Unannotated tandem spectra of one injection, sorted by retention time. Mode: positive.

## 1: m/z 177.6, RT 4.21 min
"59.9","8"
"80.9","3"
"94.9","8"
"106.9","10"
"119.9","4"
"120.9","30"
"130.9","40"
"132.8","7"
"134.9","13"
"135.8","4"
"148.9","100"
"150.0","4"
"158.9","80"
"159.9","74"

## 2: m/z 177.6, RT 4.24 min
"59.8","9"
"95.0","7"
"106.9","8"
"120.0","5"
"121.0","23"
"130.9","42"
"132.8","7"
"134.9","11"
"136.0","4"
"148.9","100"
"150.0","4"
"158.9","73"
"159.9","77"
"168.0","5"

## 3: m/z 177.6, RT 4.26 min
"59.8","8"
"94.9","6"
"106.9","8"
"119.9","4"
"120.9","25"
"130.9","49"
"132.8","7"
"135.0","8"
"148.9","90"
"150.0","5"
"158.9","72"
"160.0","100"
"168.0","4"

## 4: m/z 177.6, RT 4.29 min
"59.9","6"
"94.9","8"
"107.0","11"
"120.0","6"
"120.9","33"
"130.8","65"
"133.0","7"
"135.0","12"
"136.0","5"
"148.9","100"
"149.9","5"
"158.9","71"
"160.0","51"
"168.1","6"

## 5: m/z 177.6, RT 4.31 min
"59.9","7"
"81.0","3"
"95.0","7"
"107.0","12"
"119.9","5"
"120.9","34"
"130.8","50"
"132.9","9"
"135.0","13"
"148.9","100"
"150.0","5"
"158.9","76"
"159.9","62"
"168.2","4"

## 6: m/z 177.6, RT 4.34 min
"59.8","6"
"95.0","5"
"106.9","6"
"119.9","4"
"120.9","21"
"130.9","61"
"132.9","7"
"134.9","9"
"135.8","4"
"148.9","80"
"150.0","4"
"158.9","66"
"159.9","100"
"168.0","4"

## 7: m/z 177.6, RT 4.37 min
"59.8","5"
"94.9","8"
"107.0","10"
"121.0","25"
"130.9","22"
"133.0","4"
"135.0","11"
"148.9","100"
"158.9","61"
"160.0","81"
"168.0","3"

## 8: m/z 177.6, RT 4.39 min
"59.8","4"
"81.0","3"
"94.9","10"
"106.9","15"
"109.0","3"
"120.9","46"
"130.9","27"
"132.9","5"
"135.0","14"
"135.9","3"
"148.9","100"
"150.0","4"
"158.9","49"
"159.9","48"

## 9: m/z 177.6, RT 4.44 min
"59.8","4"
"80.9","4"
"94.9","12"
"106.9","14"
"121.0","38"
"130.9","26"
"132.8","5"
"134.9","15"
"135.8","3"
"148.9","100"
"158.9","56"
"159.9","35"

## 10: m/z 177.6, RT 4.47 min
"59.9","5"
"80.9","4"
"94.8","10"
"106.9","14"
"109.0","4"
"120.9","36"
"130.8","33"
"132.9","8"
"135.0","13"
"135.8","4"
"148.9","100"
"158.9","74"
"160.0","53"
"168.0","5"

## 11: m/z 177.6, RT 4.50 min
"59.8","8"
"94.9","9"
"106.9","10"
"120.0","3"
"120.9","35"
"130.9","45"
"132.9","7"
"135.0","13"
"135.9","4"
"148.9","100"
"156.6","3"
"158.9","76"
"159.9","73"
"168.0","4"

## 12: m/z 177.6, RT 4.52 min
"59.8","6"
"94.9","6"
"106.9","8"
"121.0","22"
"130.9","32"
"132.9","5"
"135.0","7"
"135.8","5"
"148.9","69"
"158.9","56"
"160.0","100"
"167.9","5"

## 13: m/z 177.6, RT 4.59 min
"59.8","6"
"80.9","3"
"95.0","8"
"106.9","10"
"119.9","4"
"120.9","30"
"130.9","42"
"133.0","6"
"135.0","10"
"135.9","6"
"148.9","100"
"158.9","64"
"159.9","67"
"168.0","5"

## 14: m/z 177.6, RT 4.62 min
"95.0","9"
"106.9","10"
"120.9","28"
"130.9","10"
"134.9","10"
"148.9","100"
"159.0","39"
"160.0","15"

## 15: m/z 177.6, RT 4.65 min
"95.0","8"
"106.9","11"
"119.9","3"
"120.9","30"
"130.9","22"
"132.9","5"
"135.0","10"
"148.9","100"
"158.9","43"
"159.9","12"

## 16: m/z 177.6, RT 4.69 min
"59.8","7"
"80.9","4"
"94.9","8"
"106.9","10"
"119.9","5"
"120.9","28"
"130.9","60"
"132.9","7"
"134.9","11"
"135.9","5"
"136.9","4"
"148.9","100"
"158.9","67"
"160.0","80"

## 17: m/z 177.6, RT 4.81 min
"59.9","5"
"94.9","8"
"106.9","9"
"119.9","4"
"120.9","28"
"130.8","44"
"132.8","9"
"135.0","12"
"135.8","7"
"136.9","4"
"148.9","100"
"158.9","62"
"160.0","43"
"167.9","3"

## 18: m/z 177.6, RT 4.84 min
"95.0","7"
"106.9","8"
"120.0","4"
"121.0","27"
"130.8","25"
"132.8","8"
"135.0","11"
"135.9","4"
"148.9","100"
"158.9","50"
"159.9","30"

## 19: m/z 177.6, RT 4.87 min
"95.0","8"
"106.9","11"
"120.9","26"
"130.9","21"
"132.9","8"
"135.0","12"
"135.9","4"
"148.9","100"
"158.9","56"
"159.9","13"

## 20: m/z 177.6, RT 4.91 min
"94.9","8"
"106.9","8"
"120.9","25"
"130.9","19"
"132.9","8"
"134.9","11"
"135.9","4"
"148.9","100"
"158.9","51"
"160.0","17"

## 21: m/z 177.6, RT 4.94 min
"80.9","3"
"95.0","8"
"106.9","11"
"120.9","26"
"130.9","22"
"132.9","7"
"135.0","12"
"135.8","5"
"148.9","100"
"158.9","51"
"159.9","18"

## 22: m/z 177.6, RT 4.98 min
"95.0","8"
"107.0","10"
"120.9","30"
"130.9","25"
"132.8","8"
"135.0","13"
"135.8","6"
"148.9","100"
"158.9","54"
"159.9","23"

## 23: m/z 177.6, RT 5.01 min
"94.9","6"
"106.9","11"
"120.9","28"
"130.9","26"
"132.8","9"
"134.9","10"
"135.8","9"
"148.9","100"
"158.9","68"
"160.0","61"

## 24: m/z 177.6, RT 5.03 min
"80.9","3"
"94.9","8"
"107.0","8"
"121.0","25"
"130.9","28"
"132.8","9"
"134.9","11"
"135.8","7"
"148.9","100"
"158.9","57"
"159.9","42"

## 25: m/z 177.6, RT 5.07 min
"94.9","8"
"106.9","9"
"120.9","24"
"130.9","30"
"133.0","8"
"135.0","13"
"135.8","7"
"148.9","100"
"158.9","55"
"159.9","42"
"168.0","3"

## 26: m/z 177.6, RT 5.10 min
"95.0","8"
"106.9","11"
"120.9","29"
"130.9","26"
"132.9","9"
"134.9","12"
"135.8","7"
"148.9","100"
"158.9","59"
"159.9","37"

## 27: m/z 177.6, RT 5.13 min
"59.8","4"
"80.9","3"
"94.9","8"
"106.9","9"
"120.9","25"
"130.8","34"
"132.9","11"
"135.0","13"
"135.8","6"
"148.9","100"
"158.9","56"
"159.9","49"
"168.0","5"

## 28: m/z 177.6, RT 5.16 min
"59.9","4"
"95.0","7"
"106.9","9"
"120.0","3"
"120.9","26"
"130.9","33"
"132.9","9"
"135.0","12"
"135.8","6"
"148.9","100"
"158.9","58"
"159.9","78"
"168.0","4"

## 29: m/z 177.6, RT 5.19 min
"59.8","4"
"94.9","5"
"106.9","7"
"120.9","16"
"130.9","27"
"132.8","5"
"135.0","7"
"135.8","6"
"148.9","62"
"158.9","44"
"160.0","100"

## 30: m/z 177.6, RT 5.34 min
"59.8","5"
"94.9","8"
"106.9","10"
"120.9","30"
"130.9","33"
"132.9","7"
"134.9","10"
"135.8","5"
"148.9","86"
"156.4","3"
"158.9","62"
"160.0","100"
"167.9","5"

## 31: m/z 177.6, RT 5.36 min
"59.8","5"
"94.9","5"
"106.9","7"
"120.9","23"
"130.9","28"
"132.8","5"
"135.0","7"
"135.8","6"
"148.9","65"
"156.4","3"
"158.9","51"
"160.0","100"
"167.9","4"

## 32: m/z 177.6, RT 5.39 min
"59.8","4"
"95.0","5"
"106.9","7"
"120.9","23"
"130.8","32"
"132.8","7"
"134.9","8"
"135.8","6"
"148.9","68"
"156.4","4"
"158.9","53"
"160.0","100"

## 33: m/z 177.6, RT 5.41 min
"59.9","4"
"94.9","7"
"106.9","9"
"120.9","28"
"130.9","43"
"132.8","9"
"134.9","13"
"135.8","8"
"148.9","97"
"153.9","4"
"156.4","4"
"158.9","67"
"160.0","100"
"167.9","6"

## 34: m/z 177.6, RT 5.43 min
"59.8","5"
"94.9","6"
"106.9","9"
"120.9","24"
"130.9","46"
"132.8","9"
"134.9","11"
"135.8","7"
"148.9","98"
"156.4","4"
"158.9","66"
"160.0","100"
"167.9","6"

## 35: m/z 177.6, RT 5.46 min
"59.9","4"
"94.9","7"
"106.9","9"
"120.9","25"
"130.9","29"
"132.8","7"
"135.0","10"
"135.8","5"
"148.9","100"
"158.9","60"
"159.9","66"
"168.0","3"

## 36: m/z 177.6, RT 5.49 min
"59.8","3"
"95.0","7"
"106.9","9"
"121.0","27"
"130.9","25"
"132.9","8"
"134.9","11"
"135.8","4"
"148.9","100"
"158.9","50"
"160.0","24"

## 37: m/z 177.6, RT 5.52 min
"95.0","6"
"106.9","8"
"120.9","26"
"130.9","27"
"132.8","8"
"135.0","9"
"135.8","3"
"148.9","100"
"158.9","47"
"159.9","17"

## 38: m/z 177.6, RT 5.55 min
"59.8","3"
"95.0","8"
"106.9","10"
"121.0","27"
"130.9","30"
"132.8","7"
"134.9","12"
"135.9","4"
"148.9","100"
"158.9","54"
"159.9","36"

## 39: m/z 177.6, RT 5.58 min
"81.0","3"
"94.9","7"
"106.9","9"
"120.9","26"
"130.9","24"
"132.9","7"
"135.0","11"
"135.8","4"
"148.9","100"
"158.9","53"
"159.9","33"

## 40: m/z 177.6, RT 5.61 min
"80.9","3"
"94.9","8"
"106.9","10"
"120.9","28"
"130.8","25"
"132.8","8"
"134.9","12"
"135.8","6"
"148.9","100"
"158.9","54"
"159.9","42"

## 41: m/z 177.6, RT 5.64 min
"80.9","3"
"94.9","9"
"106.9","12"
"120.9","32"
"130.9","24"
"132.9","8"
"135.0","12"
"135.8","6"
"148.9","100"
"158.9","55"
"159.9","36"

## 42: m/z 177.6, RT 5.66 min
"80.9","4"
"94.9","10"
"106.9","14"
"120.9","32"
"130.9","22"
"132.8","10"
"135.0","15"
"135.9","5"
"148.9","100"
"158.9","48"
"159.9","11"
"167.9","3"

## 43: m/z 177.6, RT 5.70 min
"80.9","4"
"94.9","10"
"106.9","12"
"120.9","33"
"130.8","28"
"132.8","11"
"134.9","14"
"135.8","6"
"148.9","100"
"158.9","57"
"160.0","24"

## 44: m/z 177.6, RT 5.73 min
"80.9","3"
"94.9","8"
"106.9","9"
"121.0","29"
"130.9","26"
"132.9","9"
"134.9","14"
"135.8","6"
"148.9","100"
"158.9","58"
"159.9","28"

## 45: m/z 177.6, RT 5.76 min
"94.9","8"
"106.9","9"
"120.9","26"
"130.9","22"
"132.9","8"
"135.0","12"
"135.9","4"
"148.9","100"
"158.9","48"
"159.9","14"

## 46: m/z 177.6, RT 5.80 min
"95.0","7"
"106.9","10"
"120.9","27"
"130.9","23"
"132.9","8"
"134.9","11"
"135.8","3"
"148.9","100"
"158.9","49"
"160.0","14"

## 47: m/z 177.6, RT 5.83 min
"94.9","8"
"106.9","10"
"121.0","28"
"130.8","23"
"132.8","8"
"134.9","12"
"135.9","3"
"148.9","100"
"158.9","46"
"160.0","9"

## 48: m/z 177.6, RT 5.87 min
"94.9","8"
"106.9","10"
"120.9","24"
"130.9","23"
"132.9","8"
"134.9","12"
"135.8","3"
"148.9","100"
"158.9","48"
"159.9","18"

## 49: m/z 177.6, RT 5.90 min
"95.0","7"
"106.9","8"
"120.9","23"
"130.9","22"
"132.9","7"
"135.0","12"
"135.9","4"
"148.9","100"
"158.9","44"
"159.9","18"

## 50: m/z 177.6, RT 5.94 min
"94.9","6"
"106.9","11"
"120.9","26"
"130.9","26"
"132.9","9"
"135.0","12"
"148.9","100"
"158.9","44"
"159.9","8"

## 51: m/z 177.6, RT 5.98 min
"80.9","4"
"94.9","8"
"106.9","12"
"120.9","30"
"130.9","31"
"132.9","9"
"134.9","14"
"135.8","5"
"148.9","100"
"158.9","54"
"159.9","21"

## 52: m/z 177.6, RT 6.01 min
"94.9","8"
"106.9","11"
"120.9","26"
"130.9","28"
"132.9","10"
"134.9","12"
"135.8","4"
"148.9","100"
"158.9","52"
"160.0","14"

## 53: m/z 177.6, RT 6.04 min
"94.9","7"
"106.9","9"
"121.0","26"
"130.9","29"
"132.9","10"
"134.9","12"
"135.8","5"
"148.9","100"
"158.9","58"
"159.9","23"

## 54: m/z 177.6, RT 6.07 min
"81.0","3"
"94.9","7"
"106.9","10"
"120.9","25"
"130.9","26"
"132.8","11"
"135.0","12"
"135.8","5"
"148.9","100"
"158.9","52"
"160.0","14"

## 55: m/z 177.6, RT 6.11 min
"94.9","8"
"106.9","10"
"121.0","27"
"130.9","32"
"132.8","11"
"135.0","13"
"135.8","6"
"148.9","100"
"158.9","55"
"160.0","19"
"168.0","4"

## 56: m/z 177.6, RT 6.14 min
"94.9","7"
"106.9","9"
"120.9","24"
"130.9","33"
"132.9","12"
"134.9","10"
"135.8","6"
"148.9","100"
"158.9","54"
"159.9","19"
"168.0","4"

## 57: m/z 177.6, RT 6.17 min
"94.9","7"
"106.9","8"
"120.9","24"
"130.8","29"
"132.9","9"
"134.9","12"
"135.9","5"
"148.9","100"
"158.9","57"
"160.0","21"
"168.0","3"

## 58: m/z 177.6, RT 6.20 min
"94.9","7"
"106.9","10"
"120.9","24"
"130.8","34"
"132.9","11"
"135.0","12"
"135.8","5"
"148.9","100"
"158.9","51"
"160.0","14"

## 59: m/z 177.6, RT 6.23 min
"80.8","4"
"94.9","11"
"106.9","12"
"121.0","31"
"130.9","29"
"132.9","10"
"135.0","14"
"135.8","6"
"148.9","100"
"158.9","60"
"160.0","28"
"168.0","6"

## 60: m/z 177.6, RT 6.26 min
"59.9","3"
"95.0","8"
"106.9","10"
"120.9","29"
"130.9","33"
"132.9","10"
"135.0","12"
"135.8","8"
"148.9","100"
"158.9","69"
"160.0","58"
"167.9","5"

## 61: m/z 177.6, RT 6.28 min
"59.8","3"
"80.9","4"
"94.9","8"
"107.0","10"
"121.0","30"
"130.9","35"
"133.0","11"
"135.0","13"
"135.8","8"
"148.9","100"
"156.5","4"
"158.9","70"
"159.9","44"
"168.0","5"

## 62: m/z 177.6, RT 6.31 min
"94.9","7"
"106.9","8"
"120.9","23"
"130.9","30"
"132.8","9"
"135.0","10"
"135.8","5"
"148.9","100"
"158.9","57"
"159.9","30"

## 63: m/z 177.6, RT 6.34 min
"80.9","3"
"95.0","7"
"106.9","10"
"120.9","25"
"130.8","27"
"132.9","9"
"135.0","11"
"135.8","4"
"148.9","100"
"158.9","52"
"160.0","13"

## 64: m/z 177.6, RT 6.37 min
"59.8","3"
"94.9","7"
"106.9","9"
"120.9","25"
"130.9","30"
"132.8","11"
"135.0","11"
"135.9","7"
"148.9","100"
"158.9","65"
"159.9","30"
"168.0","4"

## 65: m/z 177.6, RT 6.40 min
"59.8","3"
"95.0","9"
"106.9","9"
"120.9","27"
"130.9","31"
"132.8","10"
"135.0","12"
"135.8","8"
"148.9","100"
"158.9","67"
"160.0","43"
"168.0","5"

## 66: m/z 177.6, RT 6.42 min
"59.8","3"
"94.9","8"
"106.9","10"
"120.9","26"
"130.9","29"
"132.9","9"
"135.0","12"
"135.9","7"
"148.9","100"
"156.5","3"
"158.9","64"
"159.9","50"
"167.9","4"

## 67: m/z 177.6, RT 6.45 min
"59.8","4"
"80.9","3"
"95.0","8"
"106.9","10"
"121.0","27"
"130.9","30"
"132.9","9"
"135.0","11"
"135.8","6"
"148.9","100"
"156.5","4"
"158.9","66"
"159.9","59"
"168.0","4"

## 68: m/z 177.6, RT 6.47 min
"59.9","3"
"94.9","6"
"106.9","9"
"120.9","26"
"130.9","28"
"132.8","10"
"134.9","11"
"135.9","7"
"148.9","100"
"156.4","3"
"158.9","63"
"160.0","64"
"168.0","4"

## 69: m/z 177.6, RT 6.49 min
"59.8","4"
"95.0","7"
"106.9","8"
"120.9","25"
"130.9","28"
"132.9","10"
"135.0","12"
"135.8","6"
"148.9","100"
"158.9","60"
"159.9","51"
"168.0","4"

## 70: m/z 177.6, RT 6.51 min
"59.8","4"
"94.9","7"
"106.9","10"
"120.9","25"
"130.9","32"
"132.9","11"
"135.0","13"
"135.9","7"
"148.9","100"
"156.4","3"
"158.9","71"
"159.9","67"
"168.0","4"

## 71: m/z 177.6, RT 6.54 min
"59.8","3"
"80.9","4"
"94.9","8"
"106.9","10"
"120.9","29"
"130.8","34"
"132.8","11"
"135.0","13"
"135.8","9"
"148.9","100"
"156.4","4"
"158.9","69"
"159.9","54"
"168.0","6"

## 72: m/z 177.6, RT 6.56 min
"59.8","4"
"94.9","8"
"106.9","10"
"120.9","27"
"130.8","30"
"132.8","9"
"134.9","12"
"135.8","7"
"148.9","100"
"156.4","5"
"158.9","69"
"160.0","77"
"168.1","6"

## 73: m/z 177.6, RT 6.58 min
"94.9","8"
"106.9","9"
"121.0","25"
"130.9","25"
"132.8","9"
"134.9","11"
"135.8","6"
"148.9","100"
"158.9","55"
"160.0","45"
"167.9","3"

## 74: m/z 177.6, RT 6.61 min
"94.9","9"
"106.9","12"
"120.9","33"
"130.9","28"
"132.9","9"
"135.0","13"
"135.9","4"
"148.9","100"
"158.9","48"
"159.9","12"
"167.9","3"

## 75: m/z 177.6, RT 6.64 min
"80.9","4"
"94.9","9"
"106.9","10"
"120.9","30"
"130.9","30"
"132.8","9"
"134.9","11"
"135.8","5"
"148.9","100"
"156.5","3"
"158.9","60"
"159.9","57"

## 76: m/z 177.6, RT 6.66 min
"80.9","3"
"94.9","7"
"106.9","9"
"120.9","24"
"130.9","22"
"132.9","7"
"135.0","10"
"135.9","5"
"148.9","100"
"158.9","49"
"159.9","50"
"168.0","3"

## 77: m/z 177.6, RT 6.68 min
"80.9","3"
"94.9","8"
"106.9","10"
"120.9","31"
"130.8","20"
"132.9","7"
"135.0","11"
"135.8","4"
"148.9","100"
"158.9","47"
"159.9","38"

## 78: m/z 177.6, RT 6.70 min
"80.9","3"
"94.9","9"
"106.9","11"
"120.9","32"
"130.9","22"
"132.9","9"
"135.0","12"
"135.8","4"
"148.9","100"
"158.9","52"
"159.9","44"

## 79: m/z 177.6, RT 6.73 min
"80.9","3"
"94.9","9"
"106.9","10"
"121.0","29"
"130.8","11"
"132.9","5"
"135.0","10"
"135.8","3"
"148.9","100"
"158.9","41"
"160.0","46"

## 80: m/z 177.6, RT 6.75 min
"80.9","4"
"94.9","12"
"106.9","15"
"108.9","3"
"120.9","39"
"130.9","22"
"132.9","6"
"134.9","14"
"135.8","6"
"148.9","100"
"158.9","55"
"160.0","43"
"167.9","3"

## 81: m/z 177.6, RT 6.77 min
"80.9","4"
"94.9","7"
"106.9","10"
"120.9","25"
"130.8","21"
"132.8","8"
"135.0","10"
"135.8","6"
"148.9","100"
"158.9","52"
"160.0","54"

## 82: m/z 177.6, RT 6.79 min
"59.8","3"
"80.9","3"
"94.9","11"
"106.9","13"
"120.9","34"
"130.9","27"
"132.8","7"
"135.0","14"
"135.8","5"
"148.9","100"
"158.9","55"
"159.9","33"

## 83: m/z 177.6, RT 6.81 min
"59.8","3"
"80.8","4"
"93.0","3"
"95.0","12"
"106.9","13"
"120.9","43"
"130.9","35"
"132.8","10"
"135.0","16"
"135.8","6"
"148.9","100"
"158.9","64"
"159.9","31"
"167.9","4"

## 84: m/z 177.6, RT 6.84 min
"80.9","4"
"94.9","8"
"106.9","11"
"120.9","29"
"130.9","28"
"132.8","9"
"134.9","12"
"135.8","5"
"148.9","100"
"158.9","60"
"159.9","33"

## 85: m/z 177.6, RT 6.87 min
"80.9","3"
"94.9","9"
"106.9","12"
"120.9","35"
"130.8","37"
"132.8","13"
"134.9","13"
"135.8","7"
"146.9","3"
"148.9","100"
"158.9","60"
"160.0","32"
"168.0","5"

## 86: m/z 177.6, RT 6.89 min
"80.9","4"
"94.9","8"
"106.9","11"
"120.9","31"
"130.9","31"
"132.9","10"
"135.0","14"
"135.8","6"
"148.9","100"
"158.9","55"
"159.9","33"
"168.0","4"

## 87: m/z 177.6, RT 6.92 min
"80.9","3"
"94.9","8"
"106.9","11"
"120.9","31"
"130.8","34"
"132.9","11"
"135.0","13"
"135.8","8"
"148.9","100"
"156.4","4"
"158.9","61"
"159.9","42"
"167.9","5"

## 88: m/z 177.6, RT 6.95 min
"95.0","7"
"107.0","10"
"120.9","29"
"130.9","31"
"132.9","8"
"135.0","11"
"135.8","5"
"148.9","100"
"158.9","60"
"160.0","39"
"167.9","3"

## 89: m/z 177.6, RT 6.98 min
"95.0","8"
"106.9","10"
"120.9","27"
"130.9","25"
"132.9","8"
"135.0","13"
"135.9","4"
"148.9","100"
"158.9","46"
"160.0","15"

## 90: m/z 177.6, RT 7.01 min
"94.9","9"
"106.9","11"
"120.9","31"
"130.9","19"
"132.9","6"
"135.0","13"
"148.9","100"
"158.9","48"
"159.9","12"

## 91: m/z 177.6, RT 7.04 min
"80.9","3"
"94.9","8"
"106.9","11"
"121.0","28"
"130.9","25"
"132.9","9"
"135.0","12"
"135.9","5"
"148.9","100"
"158.9","49"
"159.9","8"

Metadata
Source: Hirudo medicinalis
MS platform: LTQ FT
Study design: Nano-DESI mass spectrometry imaging-free profiling of small metabolites directly from individual leech ganglia neurons and regions. Targeted MS/MS of selected ions was compared with commercial standards to validate identifications.
Material: P cell in ganglion
Method: targeted MS/MS
Title: Leech Ganglia small metabolites nanoDESI-MS/MS and Standards
